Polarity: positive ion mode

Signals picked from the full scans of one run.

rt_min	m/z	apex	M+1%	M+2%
3.24	874.828	3.4e4	-	-
3.24	874.223	1.6e4	85	-
3.26	259.203	1.4e4	13	-
3.28	591.525	1.7e4	-	-
3.28	739.153	1.5e4	53	-
3.28	739.403	1.4e4	-	-
3.30	299.110	1.3e4	12	-
3.33	185.114	1.4e4	-	-
3.33	779.522	2.3e4	-	-
3.33	779.705	2.0e4	-	-
3.33	714.644	1.8e4	-	-
3.34	714.730	1.7e4	-	-
3.34	857.475	1.5e4	-	-
3.35	240.150	1.5e4	-	-
3.36	678.849	1.4e4	77	-
3.41	425.187	2.1e6	18	36
3.41	447.170	2.1e5	14	31
3.41	425.396	1.1e5	16	26
3.41	871.346	4.5e4	34	80
3.41	425.561	4.1e4	18	-
3.41	425.667	1.9e4	38	-
3.41	411.192	1.9e4	19	-
3.42	387.137	2.7e4	19	-
3.44	873.942	3.3e4	102	-
3.44	595.613	1.6e4	96	-
3.45	411.173	3.0e4	-	-
3.48	748.733	1.3e4	131	-
3.52	214.920	8.5e5	4	-
3.52	84.960	7.0e5	-	-
3.52	425.187	6.0e4	-	-
3.52	298.045	4.1e4	-	-
3.55	218.212	4.6e4	-	-
3.57	359.142	5.9e5	16	4
3.57	381.123	5.2e4	17	5
3.57	178.031	1.6e4	9	-
3.60	373.159	2.4e5	17	4
3.60	695.880	1.3e4	72	-
3.61	894.648	4.0e4	68	-
3.61	894.397	2.0e4	80	13
3.61	894.899	3.7e4	11	-
3.61	723.710	1.4e4	11	-
3.61	904.133	1.3e4	79	-
3.62	233.080	8.5e4	9	-
3.63	646.572	2.0e4	42	-
3.63	646.321	1.3e4	121	-
3.66	97.992	4.3e4	-	-
3.68	696.701	1.6e4	115	-
3.85	758.567	1.7e4	-	-
3.91	401.152	4.9e4	19	6
3.94	760.581	1.8e4	37	-
3.95	415.169	7.5e4	20	5
4.01	214.920	8.8e5	4	-
4.01	84.961	7.4e5	-	-
4.01	298.045	3.8e4	-	-
4.01	241.982	2.2e4	-	-
4.01	198.941	1.4e4	-	-
4.27	246.244	1.4e5	-	-
4.27	435.168	2.7e4	18	52
4.27	187.126	1.5e4	11	-
4.39	261.110	1.3e5	11	1
4.51	214.920	8.4e5	4	-
4.51	84.960	7.2e5	-	-
4.51	298.045	3.4e4	-	-
4.51	362.890	2.6e4	-	-
4.65	158.154	8.0e4	9	-
4.68	130.967	2.5e4	-	-
4.73	292.153	2.9e4	13	-
4.79	142.976	3.0e4	-	-
4.90	274.276	4.1e5	13	1
4.90	299.183	2.6e4	13	-
4.93	230.246	1.8e4	16	-
4.96	290.270	6.1e4	15	2
4.98	616.177	4.5e4	32	7
5.02	255.945	1.4e4	-	-
5.02	125.987	1.8e5	-	-
5.07	200.239	1.5e4	13	-
5.09	288.291	3.3e4	17	-
5.12	242.285	1.7e5	13	-
5.22	230.249	2.1e4	16	-
5.33	387.323	8.3e4	17	2
5.42	437.193	2.0e4	22	4
5.44	346.200	2.6e4	16	-
5.44	429.368	3.4e4	22	4
5.45	459.245	4.5e5	20	2
5.45	475.221	1.1e5	17	7
5.45	459.465	1.9e4	-	-
5.45	238.112	1.6e4	24	-
5.47	288.200	2.4e4	17	-
5.49	413.337	1.2e5	20	2
5.51	302.305	3.9e4	16	-
5.52	158.027	2.2e4	-	-
5.57	288.200	3.2e4	16	6
5.60	455.385	1.3e4	25	5
5.61	354.284	8.2e4	14	2
5.61	359.240	6.2e4	14	3
5.62	337.105	2.4e5	15	2
5.64	263.201	2.0e4	-	-
5.70	228.270	1.4e4	-	-
5.73	282.281	3.5e4	-	-
5.82	372.309	4.6e4	18	5
5.83	304.301	1.5e4	19	-
5.84	299.220	2.8e4	13	-
5.85	343.245	1.6e4	17	-
5.86	511.157	1.6e4	25	5
5.90	415.353	1.7e4	22	-
5.90	502.292	3.3e4	23	5
5.98	398.327	5.5e4	20	-
5.98	81.522	2.2e4	-	-
6.00	502.292	5.2e4	23	9
6.01	214.920	8.4e5	-	-
6.01	84.960	6.5e5	-	-
6.01	474.840	1.8e5	-	-
6.01	298.045	3.0e4	-	-
6.01	541.240	2.6e4	-	-
6.01	362.890	2.2e4	-	-
6.01	88.953	1.6e4	-	-
6.02	457.399	1.5e4	24	-
6.02	520.340	8.5e4	23	-
6.02	544.338	4.3e4	24	4
6.02	104.107	2.8e4	5	-
6.02	279.647	1.8e4	-	-
6.08	369.350	2.0e4	-	-
6.10	330.336	1.5e4	21	-
6.13	424.342	7.0e4	22	3
6.17	496.339	8.1e4	19	-
6.17	267.648	1.6e4	25	-
6.17	457.274	2.1e4	19	4
6.23	332.329	1.3e4	24	-
6.26	752.514	5.6e4	34	8
6.27	269.210	4.7e4	13	-
6.27	313.236	1.7e5	13	1
6.28	357.260	5.4e4	16	-
6.28	335.278	3.0e4	-	-
6.28	708.487	1.5e5	31	6
6.28	454.291	1.0e5	17	2
6.28	713.441	2.6e4	31	9
6.30	664.462	2.6e5	29	5
6.30	669.418	4.4e4	28	6
6.31	104.106	8.9e4	5	-
6.31	309.623	2.0e4	30	-
6.31	496.339	1.7e6	17	2
6.31	267.648	1.9e5	22	-
6.31	518.322	1.5e5	19	3
6.31	496.567	7.1e4	9	-
6.31	580.292	4.6e4	-	-
6.31	276.654	2.4e4	31	-
6.31	496.741	1.6e4	-	-
6.31	515.313	1.4e4	51	-
6.31	478.327	1.4e4	22	-
6.32	620.435	4.0e5	26	4
6.32	625.391	6.5e4	27	5
6.33	576.409	4.7e5	23	3
6.33	559.382	1.5e4	-	-
6.33	576.655	1.4e4	-	-
6.34	581.367	9.2e4	25	4
6.34	365.135	3.7e4	17	-
6.34	522.354	1.4e4	23	-
6.35	532.384	3.8e5	23	3
6.35	537.340	1.2e5	25	4
6.35	515.357	1.9e4	-	-
6.36	402.356	2.3e4	19	-
6.37	488.357	2.5e5	21	3
6.37	493.312	1.9e5	20	3
6.37	471.330	2.4e4	-	-
6.37	449.289	1.9e5	19	3
6.37	332.332	5.6e4	21	3
6.37	427.305	3.1e4	-	-
6.37	421.233	3.1e4	17	-
6.38	400.341	3.7e5	18	-
6.38	444.332	1.3e5	19	-
6.38	118.066	1.4e4	-	-
6.38	405.261	2.2e5	17	2
6.38	361.235	1.4e5	17	2
6.38	383.278	2.3e4	-	-
6.39	317.210	1.9e4	19	-
6.42	316.230	1.3e4	-	-
6.44	480.310	1.0e5	18	3
6.47	522.355	2.2e5	21	3
6.47	280.657	3.3e4	28	-
6.47	104.106	3.1e4	5	-
6.47	544.337	2.9e4	22	-
6.47	438.297	7.5e5	18	2
6.47	238.627	4.9e4	21	-
6.47	460.277	4.7e4	18	-
6.47	438.511	3.5e4	3	-
6.47	433.201	2.6e4	17	-
6.47	372.346	1.9e4	20	-
6.48	426.359	4.5e5	21	3
6.48	476.244	2.9e4	18	-
6.48	426.566	1.7e4	-	-
6.50	530.323	1.3e4	22	-
6.51	214.920	7.8e5	4	-
6.51	84.960	6.4e5	-	-
6.53	480.309	2.6e4	-	-
6.55	383.204	1.3e5	15	2
6.56	411.094	2.5e4	-	-
6.59	452.374	3.7e4	25	4
6.62	486.294	1.8e4	22	-
6.62	502.261	1.3e4	21	-
6.63	464.315	3.0e5	19	3
6.63	251.636	2.0e4	24	-
6.63	459.219	1.7e4	21	7
6.63	508.375	1.4e4	23	-
6.64	358.367	2.5e5	19	2
6.70	371.275	5.5e4	16	2
6.70	327.252	3.0e5	13	1
6.70	283.223	7.4e4	13	-
6.70	349.295	2.1e4	-	-
6.70	305.269	2.1e4	16	6
6.80	490.328	2.1e4	23	-
6.85	452.312	2.1e4	19	-
6.85	360.361	1.7e4	25	-
6.86	430.387	1.6e4	23	-
6.87	428.373	1.5e5	21	-
6.88	341.304	1.9e4	22	-
6.88	482.322	2.9e4	20	3
6.90	524.371	2.9e4	22	-
6.92	454.388	1.1e5	24	3
6.95	312.363	1.4e4	21	-
6.96	400.378	1.8e4	22	4
7.00	425.215	8.7e4	16	-
7.01	214.920	7.5e5	-	-
7.01	84.960	6.1e5	-	-
7.01	298.045	2.3e4	-	-
7.03	482.326	9.1e5	18	2
7.03	464.315	5.6e4	18	3
7.03	260.641	4.8e4	28	-
7.03	482.547	3.9e4	4	-
7.03	520.271	3.0e4	20	-
7.03	477.230	1.9e4	-	-
7.03	504.307	9.6e4	18	-
7.03	341.305	4.4e4	18	-
7.05	546.353	1.7e5	20	3
7.05	524.372	8.2e5	19	2
7.05	281.662	5.8e4	28	-
7.05	524.605	3.2e4	3	-
7.06	104.106	5.8e4	5	-
7.06	608.323	1.4e4	30	7
7.13	508.339	1.4e4	-	-
7.18	399.769	1.6e4	-	-
7.18	371.265	1.5e4	-	-
7.21	526.314	3.2e4	21	4
7.22	466.328	8.4e5	20	3
7.22	252.643	2.9e4	24	-
7.23	488.310	6.9e4	21	-
7.23	466.549	4.3e4	3	-
7.23	504.276	1.7e4	22	-
7.27	485.112	2.2e4	39	24
7.28	482.418	1.3e4	28	-
7.32	492.344	1.6e4	-	-
7.33	340.392	1.9e4	21	-
7.46	329.246	7.0e4	18	2
7.46	367.194	1.7e4	21	-
7.51	84.961	5.3e5	-	-
7.56	735.398	5.3e5	33	11
7.56	719.427	2.6e6	50	8
7.56	719.696	1.3e5	27	-
7.56	473.193	1.1e5	20	4
7.56	719.910	4.6e4	11	-
7.56	307.128	3.6e4	12	-
7.56	720.042	2.3e4	37	-
7.57	742.501	2.4e5	36	6
7.57	714.469	1.5e5	35	6
7.58	717.409	5.6e5	31	-
7.58	343.195	3.6e4	18	3
7.58	740.484	3.4e4	35	-
7.58	259.170	2.4e4	17	-
7.58	717.683	1.4e4	-	-
7.59	305.248	4.1e5	15	1
7.59	733.380	4.9e4	36	-
7.59	361.165	4.2e4	19	36
7.59	287.236	3.3e4	19	-
7.59	349.211	1.7e4	19	-
7.60	270.279	2.1e4	-	-
7.61	715.393	1.3e4	41	-
7.62	282.281	2.3e4	16	-
7.63	368.426	2.8e5	19	2
7.66	331.262	1.7e4	23	-
7.69	263.237	3.7e4	16	3
7.69	337.167	3.1e4	17	33
7.74	361.234	1.3e4	-	-
7.79	282.222	3.8e4	20	-
7.83	91.505	1.5e4	-	-
7.83	512.503	2.2e4	29	-
7.86	90.508	4.3e4	-	-
7.87	98.961	1.6e4	-	-
7.90	703.574	1.5e5	34	-
7.91	725.554	1.5e5	33	-
7.91	139.987	1.1e5	-	-
7.91	867.542	2.3e4	39	-
7.91	99.513	1.2e4	-	-
7.94	184.986	1.6e4	-	-
7.94	565.365	1.3e4	30	11
7.94	140.996	1.3e4	-	-
7.95	141.984	3.7e4	-	-
7.95	488.358	3.0e4	-	-
7.99	676.547	2.2e4	19	-
8.01	125.987	2.6e4	-	-
8.01	758.567	1.1e5	-	-
8.01	675.542	7.1e4	-	-
8.01	697.525	6.3e4	34	6
8.02	760.586	6.3e5	33	6
8.02	705.587	5.7e4	-	-
8.02	760.868	1.6e4	-	-
8.02	788.611	1.5e4	29	-
8.02	786.600	1.2e5	-	-
8.03	406.330	1.2e5	20	2
8.03	338.342	7.8e4	19	2
8.03	798.540	2.2e4	33	-
8.05	279.092	2.2e4	-	-
8.07	540.533	1.9e4	29	-
8.07	706.591	1.7e4	-	-
8.08	730.538	1.6e4	-	-
8.09	780.551	9.4e4	34	-
8.09	756.551	5.0e4	-	-
8.09	787.604	4.4e4	-	-
8.09	194.153	1.6e4	-	-
8.09	184.072	1.4e4	-	-
8.09	854.563	1.3e4	45	17
8.09	727.568	5.9e4	30	7
8.09	759.571	3.6e4	-	-
8.09	807.570	2.4e4	-	-
8.09	752.520	1.9e4	33	-
8.09	782.851	1.7e4	4	-
8.09	754.535	1.6e4	28	-
8.10	782.566	5.5e5	39	15
8.10	808.582	1.4e5	36	22
8.10	198.185	6.1e4	12	-
8.10	804.549	5.1e4	38	-
8.10	778.535	2.7e4	39	-
8.10	850.554	1.6e4	40	14
8.10	768.578	1.6e4	33	-
8.10	746.598	1.5e4	39	-
8.10	832.582	2.4e4	-	-
8.11	806.564	6.8e4	-	-
8.11	757.554	1.8e4	-	-
8.11	785.584	1.6e4	-	-
8.11	724.533	1.5e4	-	-
8.12	701.558	2.1e4	46	-
8.14	196.171	1.9e5	10	-
8.14	723.538	2.1e4	-	-
8.15	828.549	2.4e4	41	-
8.22	310.309	2.7e4	21	-
8.23	284.295	2.3e4	20	-
8.23	473.300	2.3e4	21	4
8.23	451.318	1.7e4	22	-
8.25	494.564	1.8e4	31	-
8.29	336.327	3.2e4	19	-
8.46	522.597	1.9e4	36	8
8.47	708.506	1.7e4	-	-
8.47	732.558	1.5e4	35	-
8.48	663.454	1.8e4	-	-
8.48	688.533	1.6e4	34	9
8.50	644.507	1.9e4	36	8
8.50	649.465	1.4e4	33	8
8.51	284.297	1.3e4	-	-
8.52	561.412	2.9e4	29	5
8.52	830.565	2.8e4	41	-
8.52	605.438	2.4e4	30	-
8.52	600.483	2.0e4	32	-
8.52	556.455	1.6e4	32	6
8.52	517.386	2.1e4	28	6
8.59	413.266	3.8e5	18	2
8.60	391.283	5.3e4	21	7
8.65	804.549	3.1e4	41	-
8.66	234.040	1.7e4	-	-
8.72	103.955	1.3e4	-	-
8.75	338.342	1.3e6	19	1
8.75	321.315	2.6e4	21	2
8.75	338.673	1.8e4	-	-
8.90	520.509	1.7e4	32	6
9.00	304.303	2.9e4	-	-
9.02	198.185	2.8e4	-	-
9.02	784.581	2.2e4	39	-
9.16	149.931	1.5e4	-	-
9.26	147.931	1.5e4	3	-
9.50	209.203	1.9e4	-	-
9.56	553.387	4.0e4	24	7
9.56	531.405	1.7e4	-	-
10.00	216.920	1.9e4	-	-
10.00	209.203	1.7e4	-	-
10.01	125.084	1.8e4	-	-
10.50	216.919	1.9e4	-	-
10.50	370.358	1.3e4	18	-
10.51	369.350	1.8e4	-	-
10.53	832.584	1.3e4	-	-
10.56	102.128	3.8e4	6	-
10.58	144.982	1.5e6	3	46
10.58	103.956	8.6e5	1	43
10.58	493.312	8.0e4	20	3
10.58	537.340	7.5e4	22	-
10.58	581.366	6.5e4	24	-
10.58	449.287	5.7e4	21	-
10.58	413.266	4.4e4	19	-
10.58	625.392	4.0e4	28	5
10.58	405.261	3.7e4	21	-
10.58	147.103	3.0e4	-	-
10.58	669.418	2.3e4	29	-
10.58	118.122	1.9e4	-	-
10.58	905.752	1.3e4	60	-
